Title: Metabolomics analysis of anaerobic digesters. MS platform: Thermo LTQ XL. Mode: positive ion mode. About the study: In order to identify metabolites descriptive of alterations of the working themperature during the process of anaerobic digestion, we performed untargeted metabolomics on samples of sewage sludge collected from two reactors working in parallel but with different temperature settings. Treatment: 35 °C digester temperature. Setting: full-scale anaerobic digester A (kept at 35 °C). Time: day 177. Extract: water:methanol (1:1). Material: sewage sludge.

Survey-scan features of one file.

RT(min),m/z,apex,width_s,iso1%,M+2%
21.52,166.114,1.8e4,8,-,-
21.52,609.175,1.0e4,14,-,-
21.52,81.044,1.0e4,26,-,-
21.52,194.735,7.6e3,39,-,-
21.55,74.096,1.1e5,122,-,-
21.55,164.114,4.1e4,7,-,-
21.55,124.094,1.9e4,44,-,-
21.55,164.079,1.7e4,27,-,-
21.55,164.140,1.7e4,15,-,-
21.55,77.071,1.0e4,10,-,-
21.57,60.044,4.3e5,9,-,-
21.57,164.106,8.4e4,10,-,-
21.58,64.015,2.7e5,14,-,-
21.58,212.086,1.1e4,18,-,-
21.60,194.117,9.8e3,41,-,-
21.61,123.091,4.5e5,7,-,-
21.61,358.367,1.4e4,23,-,-
21.61,204.994,9.9e3,7,-,-
21.61,247.209,8.2e3,6,-,-
21.65,81.987,2.4e4,9,-,-
21.67,60.044,3.6e5,6,-,-
21.67,325.072,1.4e4,9,-,-
21.72,151.096,8.4e3,21,-,-
21.73,200.022,4.6e5,41,-,-
21.73,165.109,3.5e5,53,-,-
21.73,267.171,1.3e4,6,-,-
21.73,183.047,9.9e3,13,-,-
21.75,199.180,8.9e3,31,-,-
21.75,114.892,8.0e3,64,-,-
21.76,164.106,5.5e4,4,-,-
21.76,146.093,1.7e4,13,-,-
21.76,124.095,1.5e4,7,-,-
21.76,242.087,1.3e4,23,-,-
21.76,83.060,8.3e3,11,-,-
21.76,104.106,7.7e3,23,-,-
21.76,260.044,7.3e3,6,-,-
21.78,398.003,9.9e3,15,-,-
21.78,399.999,7.6e3,8,-,-
21.79,164.140,1.1e4,16,-,-
21.81,212.085,9.7e3,4,-,-
21.81,289.112,8.1e3,70,-,-
21.82,480.279,9.2e3,10,-,-
21.82,61.047,7.8e3,23,-,-
21.84,286.107,1.8e4,20,-,-
21.84,286.121,1.7e4,13,-,-
21.84,268.103,1.5e4,40,-,-
21.84,77.071,8.7e3,38,-,-
21.87,120.966,2.3e4,9,-,-
21.88,81.987,2.3e4,23,-,-
21.88,325.072,1.8e4,21,-,-
21.88,56.049,7.7e3,13,-,-
21.91,123.091,4.1e5,11,-,-
21.91,328.320,8.8e3,41,-,-
21.91,155.086,7.6e3,18,-,-
21.93,178.125,2.3e4,5,-,-
21.94,286.119,3.0e4,14,-,-
21.94,182.031,9.6e3,38,-,-
21.96,268.099,1.6e4,7,-,-
21.96,503.376,9.5e3,16,-,-
21.96,267.171,7.6e3,18,-,-
21.97,164.101,1.5e4,8,-,-
21.99,222.004,7.8e3,27,-,-
22.00,109.076,7.3e3,21,-,-
22.02,146.093,2.0e4,7,-,-
22.02,326.068,1.5e4,6,-,-
22.02,183.047,8.8e3,13,-,-
22.03,123.091,3.8e5,5,-,-
22.03,64.015,2.7e5,8,-,-
22.03,166.116,1.1e4,36,-,-
22.03,81.044,9.6e3,4,-,-
22.03,194.117,9.6e3,15,-,-
22.05,60.044,4.6e5,11,-,-
22.05,164.118,2.1e4,22,-,-
22.05,201.026,1.6e4,19,-,-
22.08,146.099,1.2e4,27,-,-
22.09,382.028,8.2e3,26,-,-
22.11,140.001,1.3e5,60,-,-
22.11,146.980,1.5e4,4,-,-
22.11,372.347,8.0e3,66,-,-
22.12,164.049,1.6e4,136,-,-
22.12,288.117,1.2e4,34,-,-
22.12,164.123,1.1e4,9,-,-
22.12,326.067,1.1e4,43,-,-
22.14,83.060,1.4e4,14,-,-
22.14,81.044,8.2e3,8,-,-
22.15,164.106,7.9e4,8,-,-
22.15,455.347,1.4e4,22,-,-
22.15,482.404,8.7e3,23,-,-
22.17,123.091,3.9e5,8,-,-
22.17,164.103,3.0e4,13,-,-
22.18,64.015,2.4e5,16,-,-
22.18,81.987,2.3e4,9,-,-
22.18,114.091,1.2e4,17,-,-
22.20,158.996,2.5e4,18,-,-
22.23,60.044,3.7e5,8,-,-
22.23,164.095,1.5e4,35,-,-
22.23,391.224,7.4e3,9,-,-
22.24,79.989,4.6e5,3,-,-
22.24,146.093,2.4e4,6,-,-
22.24,325.072,1.5e4,17,-,-
22.24,120.966,1.3e4,16,-,-
22.26,112.895,2.3e4,56,-,-
22.26,309.097,8.0e3,35,-,-
22.27,60.044,3.9e5,4,-,-
22.27,164.079,1.6e4,36,-,-
22.27,164.100,1.5e4,17,-,-
22.29,192.141,4.6e4,34,-,-
22.29,167.110,1.1e4,30,-,-
22.30,146.094,1.8e4,5,-,-
22.30,172.152,7.7e3,35,-,-
22.32,60.044,4.2e5,4,-,-
22.32,123.091,3.6e5,15,-,-
22.32,81.987,2.1e4,10,-,-
22.32,96.921,1.2e4,39,-,-
22.32,224.127,1.0e4,50,-,-
22.35,118.086,7.8e4,50,-,-
22.35,326.066,1.2e4,36,-,-
22.36,60.044,4.1e5,5,-,-
22.36,164.103,3.6e4,16,-,-
22.36,567.328,1.0e4,23,-,-
22.36,382.028,9.5e3,18,-,-
22.36,480.278,8.4e3,14,-,-
22.38,356.352,8.7e3,18,-,-
22.38,79.990,7.6e3,7,-,-
22.38,194.117,7.4e3,24,-,-
22.39,267.171,7.4e3,32,-,-
22.44,164.140,1.7e4,9,-,-
22.44,590.424,1.0e4,22,-,-
22.47,114.091,1.4e4,10,-,-
22.48,77.071,9.9e3,21,-,-
22.50,165.109,3.3e5,16,-,-
22.51,178.125,2.4e4,20,-,-
22.51,219.017,1.4e4,6,-,-
22.51,281.188,1.0e4,64,-,-
22.51,182.031,9.8e3,35,-,-
22.51,69.044,8.1e3,9,-,-
22.53,328.320,1.1e4,11,-,-
22.53,356.352,7.9e3,28,-,-
22.54,286.119,1.8e4,12,-,-
22.54,449.216,1.2e4,82,-,-
22.54,326.068,1.1e4,5,-,-
22.54,263.178,1.0e4,6,-,-
22.54,104.992,1.0e4,46,-,-
22.54,204.995,8.8e3,15,-,-
22.54,195.122,8.0e3,5,-,-
22.56,60.044,4.1e5,11,-,-
22.56,64.015,2.6e5,21,-,-
22.56,212.086,1.4e4,9,-,-
22.56,79.029,9.3e3,26,-,-
22.57,123.091,3.8e5,7,-,-
22.57,325.072,1.5e4,23,-,-
22.62,181.028,1.1e5,40,-,-
22.65,118.086,8.3e4,19,-,-
22.65,164.113,6.9e4,24,-,-
22.65,120.966,1.9e4,14,-,-
22.65,503.376,9.2e3,45,-,-
22.65,207.158,8.0e3,29,-,-
22.65,384.082,7.4e3,8,-,-
22.66,60.044,4.3e5,5,-,-
22.66,123.091,3.6e5,9,-,-
22.66,286.106,1.6e4,6,-,-
22.68,567.328,1.2e4,20,-,-
22.68,164.079,1.0e4,15,-,-
22.69,459.350,1.2e4,14,-,-
22.71,218.033,1.5e4,15,-,-
22.71,399.999,8.6e3,16,-,-
22.72,66.149,8.1e3,44,-,-
22.72,69.044,7.3e3,17,-,-
22.74,151.096,8.0e3,15,-,-
22.75,165.109,3.0e5,15,-,-
22.75,180.978,1.2e4,9,-,-
22.81,123.091,3.5e5,7,3,-
22.83,60.044,4.1e5,9,1,-
22.83,81.987,2.3e4,28,-,-
22.83,81.044,1.2e4,26,-,-
22.84,64.015,2.3e5,9,-,-
22.84,286.107,1.5e4,24,-,-
22.86,391.284,1.0e4,15,-,-
22.86,609.175,7.7e3,12,-,-
22.87,287.116,9.5e4,29,-,-
22.87,286.120,1.8e4,14,-,-
22.87,247.209,8.7e3,49,-,-
22.89,146.093,1.8e4,33,-,-
22.90,96.921,7.5e3,7,-,-
22.92,114.892,9.5e3,17,-,-
22.98,459.350,9.1e3,9,-,-
23.00,114.091,1.5e4,29,-,-
23.01,123.091,3.3e5,6,-,-
23.01,112.895,2.0e4,24,-,-
23.03,64.015,2.0e5,5,-,-
23.03,81.987,2.2e4,11,-,-
23.04,60.044,3.6e5,20,-,-
23.04,158.012,1.1e4,8,-,-
23.04,286.122,8.8e3,11,-,-
23.04,289.113,8.4e3,33,-,-
23.04,79.988,7.9e3,12,-,-
23.06,165.109,2.8e5,10,-,-
23.06,325.072,1.2e4,27,-,-
23.10,146.093,1.7e4,18,-,-
23.13,64.015,2.1e5,7,-,-
